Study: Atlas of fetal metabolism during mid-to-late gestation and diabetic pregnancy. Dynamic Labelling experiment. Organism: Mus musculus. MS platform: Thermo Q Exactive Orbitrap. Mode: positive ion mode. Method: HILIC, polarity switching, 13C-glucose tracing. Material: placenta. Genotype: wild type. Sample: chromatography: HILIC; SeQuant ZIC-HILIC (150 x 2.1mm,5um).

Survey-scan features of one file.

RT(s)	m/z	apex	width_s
1519	482.4039	3.2e3	44
1519	184.0966	3.2e3	80
1519	318.1538	3.2e3	104
1519	158.0962	2.9e3	27
1519	214.1069	2.5e3	17
1519	216.1225	2.4e3	20
1522	167.1178	2.9e3	54
1522	265.1651	2.5e3	30
1522	133.0859	2.3e3	30
1525	112.0950	2.9e3	70
1529	318.9380	2.9e3	30
1529	185.1282	2.8e3	50
1529	83.0860	2.7e3	77
1532	130.0651	2.8e3	24
1536	109.1015	5.1e4	64
1536	280.1206	4.6e3	244
1536	96.0448	3.5e3	120
1536	169.0969	3.5e3	114
1539	212.0809	6.3e3	27
1539	277.1790	3.7e3	27
1539	141.1384	3.2e3	117
1539	81.0259	2.7e3	34
1539	280.1616	2.7e3	20
1542	95.0859	9.7e4	34
1542	112.1083	4.4e4	70
1542	202.2162	1.9e4	20
1542	299.2574	3.2e3	43
1542	150.0912	3.1e3	50
1542	263.0821	3.0e3	37
1542	101.0793	2.8e3	23
1542	242.2835	2.8e3	87
1542	81.0187	2.3e3	23
1546	228.2681	4.8e3	13
1546	171.1047	3.6e3	43
1546	88.0398	3.2e3	80
1546	222.0756	2.8e3	27
1546	149.0960	2.6e3	23
1546	438.1779	2.5e3	77
1549	112.1214	5.8e3	110
1549	262.1236	3.8e3	50
1549	202.1070	3.8e3	90
1549	294.1328	3.7e3	40
1549	148.1118	3.6e3	180
1549	392.2863	2.6e3	27
1549	112.0173	2.5e3	27
1552	90.0917	5.2e4	84
1552	223.1687	3.6e3	54
1552	184.1330	2.9e3	33
1552	231.1336	2.7e3	27
1552	194.0889	2.4e3	37
1552	246.2420	2.3e3	37
1556	212.0806	5.9e3	17
1556	224.0913	3.1e3	154
1556	188.1280	3.0e3	60
1559	146.0810	2.9e3	84
1559	388.2530	2.8e3	23
1562	615.9881	3.6e3	134
1562	120.0809	3.1e3	60
1562	225.1843	3.0e3	80
1566	88.0219	3.4e3	77
1566	295.1646	3.2e3	184
1569	429.0587	3.1e4	40
1569	212.1053	1.6e4	74
1569	212.1084	6.0e3	77
1569	96.0787	4.7e3	200
1569	81.0259	3.5e3	57
1569	309.1799	3.4e3	20
1569	270.1329	3.1e3	33
1569	218.1019	3.0e3	67
1569	179.1063	2.7e3	60
1569	234.0702	2.7e3	33
1569	214.1070	2.6e3	27
1572	141.1132	1.7e4	100
1572	112.1255	6.0e3	74
1572	145.9853	3.5e3	90
1572	123.0666	3.4e3	164
1572	176.1068	3.3e3	107
1572	258.1527	3.1e3	73
1572	108.0447	2.5e3	17
1576	95.0859	1.0e5	34
1576	90.0917	5.7e4	23
1576	212.1120	3.7e3	40
1576	97.0764	3.6e3	23
1576	526.4296	3.1e3	137
1576	394.1882	3.1e3	64
1576	128.1433	3.0e3	67
1576	460.0341	2.9e3	30
1576	131.1178	2.7e3	27
1579	158.1901	7.3e3	34
1579	299.1594	3.5e3	93
1579	211.0962	3.1e3	23
1582	174.1850	5.2e3	37
1582	123.0917	3.4e3	160
1582	265.1651	2.4e3	20
1586	212.0807	6.7e3	40
1586	158.0961	2.9e3	67
1589	186.2214	9.1e4	150
1589	181.0856	3.2e3	54
1589	289.1386	3.2e3	63
1589	140.0816	2.6e3	20
1589	445.1185	2.4e3	27
1589	214.9836	2.4e3	23
1592	426.8829	3.8e3	174
1596	109.1014	4.8e4	20
1596	331.0011	3.9e3	43
1596	101.0712	3.8e3	107
1596	348.9055	3.4e3	164
1596	126.0661	3.2e3	53
1596	217.1583	3.0e3	83
1596	143.0894	2.9e3	34
1596	223.1686	2.8e3	20
1596	143.1177	2.7e3	20
1599	168.1129	3.0e3	60
1599	121.0283	2.9e3	83
1599	126.1106	2.8e3	53
1599	72.0449	2.8e3	20
1599	230.2472	2.7e3	30
1602	95.0607	8.4e4	77
1602	318.1537	3.3e3	60
1602	186.1487	3.2e3	124
1602	121.0648	3.0e3	53
1602	159.1570	2.7e3	20
1606	90.0917	6.2e4	30
1606	283.1737	3.2e3	64
1606	409.2129	3.0e3	40
1606	253.1792	3.0e3	63
1606	253.1541	2.4e3	23
1609	141.1132	1.9e4	26
1609	486.2793	3.4e3	46
1609	149.1323	3.2e3	67
1609	87.0445	2.9e3	64
1609	149.0262	2.6e3	23
1609	120.0809	2.5e3	23
1612	112.1083	4.5e4	70
1612	258.1524	2.6e3	37
1616	153.0656	3.8e3	67
1616	212.1278	2.9e3	27
1616	202.1070	2.8e3	27
1616	318.2993	2.7e3	33
1616	331.2008	2.2e3	37
1619	277.1792	3.9e3	44
1619	421.1987	3.9e3	53
1619	176.1068	3.6e3	30
1619	212.0616	2.7e3	43
1619	228.0061	2.5e3	33
1623	95.0607	8.5e4	27
1623	144.9819	5.6e4	27
1623	334.1110	4.2e3	17
1623	199.1075	3.4e3	83
1623	98.0715	3.4e3	73
1623	211.1076	2.6e3	33
1626	212.1085	8.6e3	43
1626	112.1213	4.6e3	23
1626	141.1021	3.6e3	214
1626	392.2862	3.4e3	20
1626	214.9835	3.1e3	30
1626	185.1281	2.9e3	50
1629	241.2158	2.9e3	53
1636	131.1623	8.2e4	43
1636	144.9819	5.9e4	20
1636	212.0805	8.5e3	30
1636	344.2271	2.6e3	20
1639	500.8885	4.0e3	67
1639	344.8910	3.3e3	33
1639	238.1543	2.9e3	27
1639	294.1327	2.8e3	40
1646	318.9379	3.2e3	17
1646	262.1235	2.3e3	23
1649	179.1258	3.5e3	30
1649	229.1069	2.4e3	16
1652	130.1536	9.7e3	13
1652	504.8598	3.4e3	90
1652	277.1793	2.9e3	30
1656	213.1480	2.9e3	73
1656	218.1020	2.9e3	40
1656	83.0860	2.7e3	77
1662	227.2476	3.7e3	23
1666	251.2000	2.8e3	83
